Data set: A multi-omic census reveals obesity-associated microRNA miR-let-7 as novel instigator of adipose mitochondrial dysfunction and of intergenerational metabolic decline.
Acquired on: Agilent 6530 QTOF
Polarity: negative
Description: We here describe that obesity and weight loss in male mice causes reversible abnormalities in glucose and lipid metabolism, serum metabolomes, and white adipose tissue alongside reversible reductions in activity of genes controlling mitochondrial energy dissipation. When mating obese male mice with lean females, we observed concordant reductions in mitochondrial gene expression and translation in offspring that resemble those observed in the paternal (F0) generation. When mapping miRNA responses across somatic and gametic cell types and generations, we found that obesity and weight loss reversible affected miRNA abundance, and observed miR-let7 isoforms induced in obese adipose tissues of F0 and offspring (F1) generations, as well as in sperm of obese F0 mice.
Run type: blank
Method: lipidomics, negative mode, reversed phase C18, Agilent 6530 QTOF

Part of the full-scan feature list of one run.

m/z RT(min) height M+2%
269.244 8.41 1.2e3 -
628.027 8.42 1.3e3 -
277.191 8.42 1.2e3 -
182.992 8.42 1.1e3 -
833.011 8.43 1.0e3 -
401.143 8.43 9.6e2 -
740.678 8.44 1.3e3 -
301.015 8.44 1.3e3 -
766.691 8.44 1.3e3 -
403.126 8.44 1.2e3 -
375.181 8.44 1.2e3 -
826.994 8.44 1.1e3 -
240.983 8.45 1.3e3 -
284.271 8.45 1.1e3 -
499.040 8.45 9.1e2 -
680.650 8.45 1.2e3 -
794.648 8.45 1.1e3 -
96.971 8.46 1.2e3 -
447.031 8.46 1.2e3 -
157.124 8.46 9.4e2 -
115.042 8.46 9.4e2 -
307.028 8.47 1.4e3 -
202.034 8.48 1.1e3 -
159.113 8.48 1.1e3 -
225.014 8.49 1.8e3 -
155.033 8.49 1.6e3 -
239.003 8.49 1.1e3 -
138.024 8.50 1.5e3 -
605.012 8.50 1.2e3 -
319.234 8.50 9.6e2 -
280.984 8.50 1.7e3 -
421.164 8.50 1.4e3 -
478.993 8.50 1.3e3 -
180.977 8.50 1.2e3 -
288.022 8.50 1.2e3 -
1079.975 8.50 1.1e3 -
221.005 8.51 1.7e3 -
455.100 8.51 1.2e3 -
269.248 8.51 1.2e3 -
489.283 8.52 1.2e3 -
423.134 8.52 1.0e3 -
778.986 8.52 9.3e2 -
121.035 8.53 1.7e3 -
608.995 8.53 1.2e3 -
297.249 8.53 1.0e3 -
709.650 8.53 9.3e2 -
198.980 8.53 9.2e2 -
365.030 8.54 1.4e3 -
240.984 8.54 1.2e3 -
656.890 8.54 1.1e3 -
792.861 8.55 1.0e3 -
390.008 8.55 9.8e2 -
226.002 8.55 9.7e2 -
240.102 8.55 1.5e3 -
466.316 8.55 1.0e3 -
284.269 8.55 1.0e3 -
1037.006 8.55 9.6e2 -
280.982 8.56 1.6e3 -
499.174 8.56 1.3e3 -
438.978 8.56 1.1e3 -
560.995 8.56 9.5e2 -
403.119 8.57 1.3e3 -
365.037 8.57 1.2e3 -
389.029 8.57 1.2e3 -
731.005 8.57 9.6e2 -
396.988 8.57 9.2e2 -
423.141 8.58 1.1e3 -
325.188 8.58 1.1e3 -
827.002 8.58 9.8e2 -
202.990 8.59 1.2e3 -
181.074 8.60 1.3e3 -
687.007 8.60 1.2e3 -
750.693 8.60 1.0e3 -
269.248 8.60 9.4e2 -
118.973 8.60 1.6e3 -
241.219 8.60 1.1e3 -
311.171 8.61 1.3e3 -
157.086 8.62 9.5e2 -
285.002 8.63 1.4e3 -
403.124 8.63 1.3e3 -
605.005 8.63 1.2e3 -
142.118 8.63 1.1e3 -
203.033 8.64 1.6e3 -
482.154 8.64 1.3e3 -
146.976 8.64 1.0e3 -
353.206 8.65 1.3e3 -
134.050 8.65 1.2e3 -
301.011 8.65 1.5e3 -
128.036 8.65 1.2e3 -
367.001 8.67 1.5e3 -
240.981 8.67 1.4e3 -
139.011 8.67 1.3e3 -
239.003 8.67 1.2e3 -
364.978 8.67 1.1e3 -
693.657 8.67 9.8e2 -
337.235 8.68 1.5e3 -
838.677 8.68 9.9e2 -
684.987 8.69 1.0e3 -
192.963 8.69 9.8e2 -
520.910 8.69 9.3e2 -
157.125 8.70 1.1e3 -
226.984 8.70 9.9e2 -
297.248 8.70 9.6e2 -
711.673 8.71 1.4e3 -
375.183 8.71 1.3e3 -
234.981 8.71 1.1e3 -
227.204 8.71 9.1e2 -
692.657 8.72 1.6e3 -
546.022 8.72 1.5e3 -
203.029 8.72 1.4e3 -
202.032 8.72 1.3e3 -
879.040 8.72 9.8e2 -
161.051 8.72 9.3e2 -
146.972 8.73 1.5e3 -
363.255 8.73 9.2e2 -
808.665 8.74 1.6e3 -
730.647 8.74 1.1e3 -
487.309 8.74 1.1e3 -
780.707 8.74 1.7e3 -
151.002 8.74 1.7e3 -
171.101 8.74 1.1e3 -
340.128 8.75 1.4e3 -
397.230 8.75 1.2e3 -
375.176 8.75 9.7e2 -
757.669 8.75 9.5e2 -
219.009 8.76 1.7e3 -
309.181 8.76 1.6e3 -
438.972 8.76 1.5e3 -
203.031 8.76 1.5e3 -
288.016 8.76 1.4e3 -
134.048 8.76 1.2e3 -
731.014 8.76 1.0e3 -
423.139 8.77 1.4e3 -
833.008 8.77 1.3e3 -
806.995 8.77 1.1e3 -
781.709 8.77 9.5e2 -
161.047 8.77 9.4e2 -
319.234 8.78 1.1e3 -
381.161 8.78 9.6e2 -
225.015 8.79 1.6e3 -
159.115 8.79 1.3e3 -
356.969 8.79 1.2e3 -
389.030 8.79 1.1e3 -
182.992 8.79 9.2e2 -
365.030 8.80 1.6e3 -
455.107 8.80 1.0e3 -
656.892 8.80 9.9e2 -
520.969 8.81 1.2e3 -
827.006 8.81 9.4e2 -
171.101 8.82 1.2e3 -
269.245 8.82 1.1e3 -
783.021 8.82 9.9e2 -
499.039 8.82 9.2e2 -
277.188 8.83 1.7e3 -
602.979 8.83 1.3e3 -
605.005 8.83 1.3e3 -
253.037 8.83 1.3e3 -
202.035 8.83 1.2e3 -
146.975 8.84 1.3e3 -
203.104 8.84 1.0e3 -
340.132 8.84 1.1e3 -
234.978 8.85 9.6e2 -
608.996 8.86 1.2e3 -
417.322 8.86 1.1e3 -
401.134 8.86 9.9e2 -
299.147 8.87 1.3e3 -
182.994 8.87 1.0e3 -
367.003 8.88 1.5e3 -
202.037 8.88 1.1e3 -
96.970 8.88 1.1e3 -
160.063 8.88 1.0e3 -
379.095 8.88 9.5e2 -
593.023 8.88 9.1e2 -
465.014 8.89 1.0e3 -
745.000 8.89 9.2e2 -
255.018 8.89 9.1e2 -
307.029 8.90 1.3e3 -
198.983 8.90 1.3e3 -
180.977 8.90 1.2e3 -
867.014 8.91 1.0e3 -
504.131 8.91 9.4e2 -
155.031 8.92 1.4e3 -
777.008 8.92 1.3e3 -
430.159 8.92 1.2e3 -
401.144 8.92 1.1e3 -
303.004 8.93 1.3e3 -
643.003 8.93 9.8e2 -
852.693 8.94 1.3e3 -
311.175 8.94 1.1e3 -
764.711 8.94 1.1e3 -
774.676 8.94 1.0e3 -
274.967 8.94 1.0e3 -
908.994 8.94 9.4e2 -
376.107 8.94 1.7e3 -
288.023 8.94 1.5e3 -
731.009 8.94 1.3e3 -
307.034 8.94 1.1e3 -
352.217 8.94 1.1e3 -
195.996 8.94 1.0e3 -
383.015 8.94 9.5e2 -
